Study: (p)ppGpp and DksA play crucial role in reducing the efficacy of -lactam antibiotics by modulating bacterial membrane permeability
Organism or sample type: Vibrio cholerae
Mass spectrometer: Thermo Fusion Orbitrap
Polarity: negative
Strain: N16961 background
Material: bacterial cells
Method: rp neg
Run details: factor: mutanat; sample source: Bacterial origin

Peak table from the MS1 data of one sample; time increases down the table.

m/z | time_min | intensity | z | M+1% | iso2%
369.9025 | 7.58 | 4.3e3 | - | - | -
615.8441 | 7.58 | 4.0e3 | - | - | -
228.9941 | 7.61 | 1.5e4 | - | - | -
179.0349 | 7.61 | 1.2e4 | - | - | -
264.9917 | 7.61 | 7.2e3 | - | - | -
479.8692 | 7.61 | 6.2e3 | - | - | -
162.9398 | 7.61 | 4.5e3 | - | - | -
512.8786 | 7.61 | 3.8e3 | - | - | -
229.1559 | 7.64 | 3.3e4 | - | - | -
147.9628 | 7.64 | 1.7e4 | - | - | -
162.9987 | 7.64 | 9.1e3 | - | - | -
392.8683 | 7.64 | 5.0e3 | - | - | -
182.8967 | 7.64 | 4.6e3 | - | - | -
385.9390 | 7.64 | 4.4e3 | - | - | -
525.8669 | 7.64 | 4.2e3 | - | - | -
143.1076 | 7.64 | 4.0e3 | - | - | -
303.8964 | 7.64 | 3.9e3 | - | - | -
233.0045 | 7.64 | 3.9e3 | - | - | -
396.9214 | 7.64 | 3.8e3 | - | - | -
560.8868 | 7.64 | 3.5e3 | - | - | -
117.9189 | 7.64 | 3.3e3 | - | - | -
131.9798 | 7.64 | 3.1e3 | - | - | -
143.0712 | 7.67 | 1.1e4 | - | - | -
236.9793 | 7.67 | 7.3e3 | - | - | -
199.0976 | 7.67 | 6.5e3 | - | - | -
447.9188 | 7.67 | 6.2e3 | - | - | -
126.9791 | 7.67 | 4.5e3 | - | - | -
271.0212 | 7.67 | 4.2e3 | - | - | -
198.9316 | 7.67 | 4.1e3 | - | - | -
468.8970 | 7.70 | 6.4e3 | - | - | -
231.8713 | 7.70 | 5.1e3 | - | - | -
91.2348 | 7.70 | 4.9e3 | - | - | -
389.8923 | 7.70 | 4.5e3 | - | - | -
129.9362 | 7.70 | 4.4e3 | - | - | -
421.8837 | 7.70 | 4.4e3 | - | - | -
173.1183 | 7.70 | 3.7e3 | - | - | -
144.0454 | 7.73 | 3.4e4 | - | - | -
172.9579 | 7.73 | 6.6e3 | - | - | -
154.9327 | 7.73 | 6.5e3 | - | - | -
260.0046 | 7.73 | 6.0e3 | - | - | -
656.8856 | 7.73 | 4.7e3 | - | - | -
492.8991 | 7.73 | 4.5e3 | - | - | -
201.8893 | 7.73 | 4.5e3 | - | - | -
457.8797 | 7.73 | 3.7e3 | - | - | -
182.9886 | 7.76 | 3.6e4 | - | - | -
219.0307 | 7.76 | 1.7e4 | - | - | -
412.8990 | 7.76 | 9.6e3 | - | - | -
285.0006 | 7.76 | 9.4e3 | - | - | -
233.0018 | 7.76 | 8.2e3 | - | - | -
358.1986 | 7.76 | 6.9e3 | - | - | -
367.9187 | 7.76 | 6.4e3 | - | - | -
195.0639 | 7.79 | 2.2e4 | - | - | -
245.9844 | 7.79 | 8.4e3 | - | - | -
159.0073 | 7.79 | 8.3e3 | - | - | -
444.8912 | 7.79 | 4.8e3 | - | - | -
277.9908 | 7.79 | 3.9e3 | - | - | -
199.0435 | 7.82 | 8.6e3 | - | - | -
464.8789 | 7.82 | 5.3e3 | - | - | -
354.9837 | 7.82 | 3.4e3 | - | - | -
90.9934 | 7.84 | 1.2e4 | - | - | -
188.9980 | 7.84 | 1.0e4 | - | - | -
91.0142 | 7.87 | 1.7e4 | - | - | -
204.9567 | 7.87 | 9.8e3 | - | - | -
342.2400 | 7.87 | 9.3e3 | - | - | -
146.9874 | 7.87 | 7.4e3 | - | - | -
205.0293 | 7.87 | 6.2e3 | - | - | -
485.8872 | 7.87 | 6.0e3 | - | - | -
644.8518 | 7.87 | 5.5e3 | - | - | -
127.0763 | 7.90 | 2.3e4 | - | - | -
233.1548 | 7.90 | 1.4e4 | - | - | -
340.8996 | 7.90 | 1.0e4 | - | - | -
224.9792 | 7.90 | 8.0e3 | - | - | -
174.8289 | 7.90 | 6.4e3 | - | - | -
150.9467 | 7.90 | 4.6e3 | - | - | -
297.0169 | 7.90 | 4.4e3 | - | - | -
168.0301 | 7.93 | 1.2e4 | - | - | -
191.0137 | 7.93 | 1.1e4 | - | - | -
196.9843 | 7.93 | 1.1e4 | - | - | -
181.9174 | 7.93 | 1.1e4 | - | - | -
342.8967 | 7.93 | 4.8e3 | - | - | -
150.9991 | 7.93 | 4.3e3 | - | - | -
199.0000 | 7.96 | 1.6e4 | - | - | -
346.9974 | 7.96 | 5.7e3 | - | - | -
547.8570 | 7.96 | 5.6e3 | - | - | -
172.8678 | 7.96 | 5.3e3 | - | - | -
449.8556 | 7.96 | 4.9e3 | - | - | -
172.9413 | 7.96 | 4.5e3 | - | - | -
169.0081 | 7.96 | 4.5e3 | - | - | -
201.1132 | 7.96 | 4.1e3 | - | - | -
269.1033 | 7.99 | 2.0e4 | - | - | -
148.9701 | 7.99 | 2.0e4 | - | - | -
249.9050 | 7.99 | 5.7e3 | - | - | -
187.9344 | 7.99 | 5.5e3 | - | - | -
356.9242 | 7.99 | 4.7e3 | - | - | -
91.0134 | 8.02 | 1.2e4 | - | - | -
227.0926 | 8.02 | 1.2e4 | - | - | -
224.9992 | 8.02 | 9.7e3 | - | - | -
508.8766 | 8.02 | 7.9e3 | - | - | -
299.0162 | 8.02 | 7.0e3 | - | - | -
267.0100 | 8.02 | 5.8e3 | - | - | -
